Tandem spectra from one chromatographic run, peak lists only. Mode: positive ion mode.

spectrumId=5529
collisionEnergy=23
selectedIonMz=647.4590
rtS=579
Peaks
	264.269=1
	441.293=1
	647.459=100

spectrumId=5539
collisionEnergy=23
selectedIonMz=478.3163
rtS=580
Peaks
	53.982=98
	61.060=80
	75.066=81
	138.095=100
	144.095=74
	251.798=94
	332.868=85

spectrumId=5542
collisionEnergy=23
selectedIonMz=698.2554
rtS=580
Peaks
	102.128=13
	114.100=4
	126.828=3
	176.943=3
	221.084=4
	239.095=8
	262.898=3
	295.103=8
	369.122=7
	397.331=54
	425.362=20
	453.391=15
	474.387=3
	481.425=27
	509.456=100
	537.487=73
	679.680=11

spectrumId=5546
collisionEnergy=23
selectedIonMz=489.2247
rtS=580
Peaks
	88.978=2
	106.994=2
	144.855=2
	325.675=2
	377.189=3
	432.070=2
	433.249=4
	489.225=100

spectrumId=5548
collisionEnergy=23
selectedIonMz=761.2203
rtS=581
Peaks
	184.073=100
	185.077=5
	299.063=3
	300.063=4
	301.060=2
	355.070=2
	359.028=2
	416.036=3
	432.089=2

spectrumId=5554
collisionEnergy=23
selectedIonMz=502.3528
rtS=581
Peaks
	58.059=31
	167.055=52
	223.839=31
	281.052=53
	290.767=35
	299.060=80
	326.045=32
	404.136=36
	415.036=100

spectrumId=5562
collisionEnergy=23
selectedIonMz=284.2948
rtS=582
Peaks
	284.295=100

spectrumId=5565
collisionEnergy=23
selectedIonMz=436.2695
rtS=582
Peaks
	64.959=64
	134.064=61
	183.167=100
	380.018=72

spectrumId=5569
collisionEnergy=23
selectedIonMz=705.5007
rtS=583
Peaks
	80.948=1
	87.969=1
	133.086=1
	184.073=1
	193.091=1
	246.019=1
	298.209=1
	361.430=1
	453.218=4
	500.140=1
	579.359=22
	580.363=1
	705.500=100

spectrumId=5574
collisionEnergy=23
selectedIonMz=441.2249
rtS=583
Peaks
	60.047=1
	68.092=1
	74.901=1
	131.916=1
	180.212=1
	222.825=1
	234.912=1
	312.234=1
	441.224=100

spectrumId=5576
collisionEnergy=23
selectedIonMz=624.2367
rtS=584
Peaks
	68.928=58
	76.085=57
	79.054=54
	116.919=63
	202.089=100
	285.001=64
	295.103=100
	465.689=67
	588.271=54
	615.864=55

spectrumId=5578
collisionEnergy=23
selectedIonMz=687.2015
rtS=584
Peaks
	85.928=20
	154.178=21
	155.090=23
	221.085=27
	355.070=38
	356.070=30
	357.067=42
	358.067=40
	361.025=37
	429.089=42
	430.090=85
	431.087=86
	432.088=100
	588.503=23

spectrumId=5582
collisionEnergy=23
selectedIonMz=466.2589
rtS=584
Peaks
	113.004=82
	197.116=83
	202.775=100

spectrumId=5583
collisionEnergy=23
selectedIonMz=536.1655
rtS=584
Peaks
	202.816=25
	281.050=23
	299.062=100
	394.092=26
	415.037=65
	415.232=25
	449.838=22
	503.108=61
	504.227=25
	517.932=22

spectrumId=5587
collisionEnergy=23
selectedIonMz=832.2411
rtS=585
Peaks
	138.917=10
	184.074=44
	185.077=20
	221.084=31
	239.095=17
	281.052=15
	291.788=12
	299.062=24
	300.062=15
	315.281=11
	355.070=100
	356.072=54
	415.039=11

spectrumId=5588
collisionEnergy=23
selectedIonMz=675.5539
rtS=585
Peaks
	79.890=2
	297.080=2
	458.921=2
	492.405=2
	531.175=2
	550.367=2
	675.553=100

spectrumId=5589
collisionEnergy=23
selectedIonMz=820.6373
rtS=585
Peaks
	102.128=100
	106.113=7
	123.922=8
	184.073=8
	278.916=6
	287.131=6
	576.568=7
	606.701=7
	719.516=47
	733.478=16

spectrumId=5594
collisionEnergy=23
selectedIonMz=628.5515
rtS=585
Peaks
	159.053=84
	189.879=84
	415.253=100
	434.206=93
	446.685=95
	609.130=84

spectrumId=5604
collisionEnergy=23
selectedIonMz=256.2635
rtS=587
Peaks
	256.263=100

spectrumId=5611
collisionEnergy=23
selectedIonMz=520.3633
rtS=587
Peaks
	66.921=82
	87.082=75
	87.984=87
	195.970=100
	266.145=83
	481.068=78
	508.680=86

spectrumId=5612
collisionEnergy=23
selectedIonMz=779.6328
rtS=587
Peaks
	184.073=100
	514.119=3
	596.739=3
	641.765=4
	720.518=4
	779.632=31

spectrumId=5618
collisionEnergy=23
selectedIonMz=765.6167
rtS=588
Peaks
	102.128=23
	103.131=6
	178.840=3
	184.073=100
	242.224=3
	274.053=3
	286.892=3
	309.330=3
	500.119=3
	520.054=3
	608.394=5
	664.457=10

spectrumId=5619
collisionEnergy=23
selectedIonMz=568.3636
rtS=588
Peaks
	153.926=70
	364.778=76
	380.910=81
	382.130=77
	483.271=100

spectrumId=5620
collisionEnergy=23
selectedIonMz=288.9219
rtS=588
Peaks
	53.000=62
	90.977=100
	168.014=59
	182.162=54
	202.066=100
	206.976=57
	220.935=97

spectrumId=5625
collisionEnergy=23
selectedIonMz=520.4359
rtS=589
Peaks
	58.229=86
	62.515=93
	78.275=82
	90.243=100
	141.007=84
	186.317=85
	454.106=88
	509.993=92

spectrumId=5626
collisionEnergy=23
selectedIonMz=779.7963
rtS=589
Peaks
	102.128=3
	121.104=3
	121.998=3
	140.868=3
	184.073=100
	222.982=3
	286.247=3
	411.996=3
	564.134=3
	602.965=3

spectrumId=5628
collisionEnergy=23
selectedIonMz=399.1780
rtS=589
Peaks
	116.107=1
	134.117=1
	135.121=1
	380.352=1
	399.178=100

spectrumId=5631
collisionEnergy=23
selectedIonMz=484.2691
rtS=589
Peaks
	65.038=8
	75.000=7
	133.086=9
	221.138=7
	279.134=8
	371.910=8
	399.178=17
	467.359=15
	484.274=100

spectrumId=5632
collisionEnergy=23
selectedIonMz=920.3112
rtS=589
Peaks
	103.081=8
	149.045=24
	167.056=10
	221.084=100
	225.043=39
	239.095=80
	247.947=7
	281.052=20
	295.103=89
	299.062=44
	313.115=20
	355.071=24
	369.122=72
	390.212=8
	404.367=8
	861.631=9

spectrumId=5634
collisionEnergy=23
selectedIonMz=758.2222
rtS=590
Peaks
	80.948=4
	149.045=7
	151.837=4
	163.127=4
	167.056=12
	184.073=50
	221.085=10
	225.044=11
	239.095=22
	281.051=31
	295.103=7
	299.062=100
	300.062=4
	341.019=9
	355.070=42
	359.029=39
	415.036=34
	428.921=3
	429.088=66
	503.108=50
	715.188=3
	758.220=5

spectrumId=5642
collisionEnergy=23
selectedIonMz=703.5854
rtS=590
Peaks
	132.828=1
	184.073=1
	498.213=1
	703.584=100

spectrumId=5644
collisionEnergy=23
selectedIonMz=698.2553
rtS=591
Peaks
	81.070=3
	102.128=15
	199.987=2
	221.084=5
	239.095=5
	295.103=5
	360.922=3
	369.123=3
	397.331=22
	425.363=31
	440.731=3
	453.394=51
	476.959=3
	481.380=5
	481.425=71
	509.456=100
	528.494=3
	537.487=43

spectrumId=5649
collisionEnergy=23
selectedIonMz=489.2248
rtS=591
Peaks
	79.969=1
	81.113=1
	112.892=1
	120.886=1
	145.170=1
	152.076=1
	184.907=1
	207.211=1
	377.189=4
	433.251=1
	489.225=100

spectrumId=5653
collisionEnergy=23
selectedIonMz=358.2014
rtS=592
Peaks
	260.223=61
	358.202=100

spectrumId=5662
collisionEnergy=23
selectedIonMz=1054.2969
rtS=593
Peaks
	149.045=10
	221.084=29
	225.043=13
	239.096=17
	281.051=20
	295.104=8
	299.062=52
	313.115=5
	341.018=8
	355.070=100
	356.071=6
	359.029=19
	364.820=5
	369.120=4
	383.275=4
	415.038=14
	429.088=43
	443.298=4
	456.223=4
	489.057=5
	503.108=8
	1029.434=4

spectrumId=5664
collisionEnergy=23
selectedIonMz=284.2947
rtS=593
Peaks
	284.295=100

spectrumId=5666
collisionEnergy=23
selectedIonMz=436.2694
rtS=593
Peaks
	51.061=100
	69.962=84
	291.059=90
	368.127=82
	396.896=77
	426.195=87
	431.973=86

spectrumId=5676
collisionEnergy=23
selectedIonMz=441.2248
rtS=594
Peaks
	201.070=1
	327.795=1
	441.225=100

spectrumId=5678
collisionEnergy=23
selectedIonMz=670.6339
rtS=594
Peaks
	102.128=82
	127.856=16
	217.237=18
	346.688=16
	369.300=30
	397.332=16
	425.363=26
	453.394=47
	476.103=17
	481.424=97
	509.458=100
	559.258=17
	582.810=16

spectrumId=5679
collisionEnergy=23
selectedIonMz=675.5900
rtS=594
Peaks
	131.174=1
	160.846=2
	165.862=1
	272.176=1
	286.282=1
	303.284=1
	313.838=1
	345.995=2
	534.386=2
	615.541=1
	675.588=100

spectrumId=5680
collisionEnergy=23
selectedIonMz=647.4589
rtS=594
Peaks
	441.290=1
	591.394=1
	647.459=100

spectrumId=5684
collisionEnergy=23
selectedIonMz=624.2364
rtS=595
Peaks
	125.008=71
	154.882=80
	162.146=89
	210.084=78
	239.095=83
	267.769=85
	307.807=100
	345.032=79
	516.324=85
	527.515=89
	604.434=84

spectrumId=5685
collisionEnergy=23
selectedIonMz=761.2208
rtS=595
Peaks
	80.948=2
	184.073=100
	185.077=4
	299.062=5
	300.062=4
	301.061=5
	356.070=2
	418.035=2
	504.108=3
	505.107=3
	506.107=2

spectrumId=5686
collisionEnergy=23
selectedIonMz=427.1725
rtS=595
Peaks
	70.965=3
	81.070=4
	148.895=3
	240.031=3
	293.693=3
	318.717=3
	420.213=3
	427.172=100

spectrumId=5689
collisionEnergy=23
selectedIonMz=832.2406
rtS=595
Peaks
	119.020=6
	184.073=78
	188.069=6
	206.852=6
	221.084=9
	239.095=16
	281.051=12
	299.063=28
	344.751=6
	355.070=100
	355.097=10
	359.028=8
	383.082=6
	415.037=16
	429.090=17
	675.207=7
	737.940=6

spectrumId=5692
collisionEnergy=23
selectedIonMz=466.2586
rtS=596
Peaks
	77.054=84
	156.171=75
	171.013=72
	317.107=77
	427.382=93
	448.274=100

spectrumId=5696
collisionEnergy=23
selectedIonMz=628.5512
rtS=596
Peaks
	136.903=86
	550.664=91
	628.542=100

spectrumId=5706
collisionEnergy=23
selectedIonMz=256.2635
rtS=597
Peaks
	256.263=100

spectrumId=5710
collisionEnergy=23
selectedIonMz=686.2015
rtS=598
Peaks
	221.085=11
	239.095=18
	295.103=7
	299.062=11
	341.018=13
	343.015=11
	355.070=33
	356.070=25
	357.068=43
	359.029=25
	360.030=13
	361.027=35
	412.351=9
	429.088=49
	430.089=40
	431.087=100
	484.970=7
	491.055=8
	565.518=12
	587.504=8
	655.201=7
	686.201=14

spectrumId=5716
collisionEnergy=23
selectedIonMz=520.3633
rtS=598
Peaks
	94.919=58
	100.920=49
	125.080=57
	202.089=100
	300.063=78
	335.382=61
	458.403=67

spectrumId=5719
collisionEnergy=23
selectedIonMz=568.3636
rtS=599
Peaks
	216.208=67
	383.962=67
	483.270=100

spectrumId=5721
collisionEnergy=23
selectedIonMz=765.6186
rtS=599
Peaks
	102.128=46
	103.131=6
	127.871=3
	139.008=4
	149.829=3
	155.804=3
	169.077=3
	184.073=100
	190.084=3
	395.178=3
	608.394=5
	617.012=4
	663.456=4
	664.459=10
	716.867=4
	765.629=34

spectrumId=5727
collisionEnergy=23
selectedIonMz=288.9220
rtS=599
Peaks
	90.977=100
	155.885=44
	220.934=87

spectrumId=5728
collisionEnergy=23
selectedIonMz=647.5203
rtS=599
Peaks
	441.291=24
	647.518=100

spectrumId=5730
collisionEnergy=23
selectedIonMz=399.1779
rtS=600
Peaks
	116.107=1
	134.118=1
	380.353=1
	381.355=1
	399.178=100

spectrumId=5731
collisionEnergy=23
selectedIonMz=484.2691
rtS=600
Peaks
	133.086=10
	209.118=7
	327.201=11
	399.177=14
	408.247=7
	467.359=15
	484.274=100

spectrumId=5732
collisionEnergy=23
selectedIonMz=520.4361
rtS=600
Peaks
	122.832=100
	187.991=89
	215.875=82
	506.491=83

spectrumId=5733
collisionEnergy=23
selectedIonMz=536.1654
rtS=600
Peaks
	121.851=23
	151.813=22
	192.867=21
	255.023=23
	281.051=41
	299.062=100
	342.859=23
	415.037=72

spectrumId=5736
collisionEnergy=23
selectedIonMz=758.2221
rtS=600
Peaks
	144.169=4
	149.045=10
	167.056=14
	184.073=31
	221.085=12
	225.043=11
	239.095=20
	266.156=3
	281.051=23
	295.104=11
	299.062=100
	341.019=13
	344.978=3
	355.070=40
	359.028=33
	415.036=37
	429.089=61
	473.536=3
	497.137=4
	503.107=64
	734.509=4
	758.223=5

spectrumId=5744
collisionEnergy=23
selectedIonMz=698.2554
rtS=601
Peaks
	78.895=13
	102.128=55
	107.968=12
	118.973=16
	145.912=13
	200.236=15
	221.085=32
	225.044=15
	239.095=35
	295.103=54
	336.165=15
	369.122=30
	397.331=35
	425.208=11
	425.363=28
	453.395=23
	471.930=18
	481.426=46
	509.456=100
	517.465=17
	528.343=16
	537.486=89

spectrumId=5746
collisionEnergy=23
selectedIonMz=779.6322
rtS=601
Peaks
	102.128=5
	184.073=100
	250.722=5
	308.259=4
	392.293=4
	779.631=25

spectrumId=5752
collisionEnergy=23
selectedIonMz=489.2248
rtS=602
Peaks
	117.990=2
	197.922=2
	209.103=2
	325.312=2
	377.190=3
	388.055=1
	399.236=2
	433.251=4
	489.226=100

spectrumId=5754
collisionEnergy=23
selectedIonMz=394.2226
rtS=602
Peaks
	94.060=100
	199.794=83
	279.118=82
	353.184=91

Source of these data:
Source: Homo sapiens
MS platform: Thermo Orbitrap Exploris 240
Time: 24 hours post infection
Treatment: mock infection
Strain: HFF-hTERT fibroblasts
Material: cultured fibroblast cells
Sample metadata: infection status: Uninfected
Study: Measuring PC synthesis via Land Cycle in HCMV infected fibroblasts using labeled LPC(17:0).
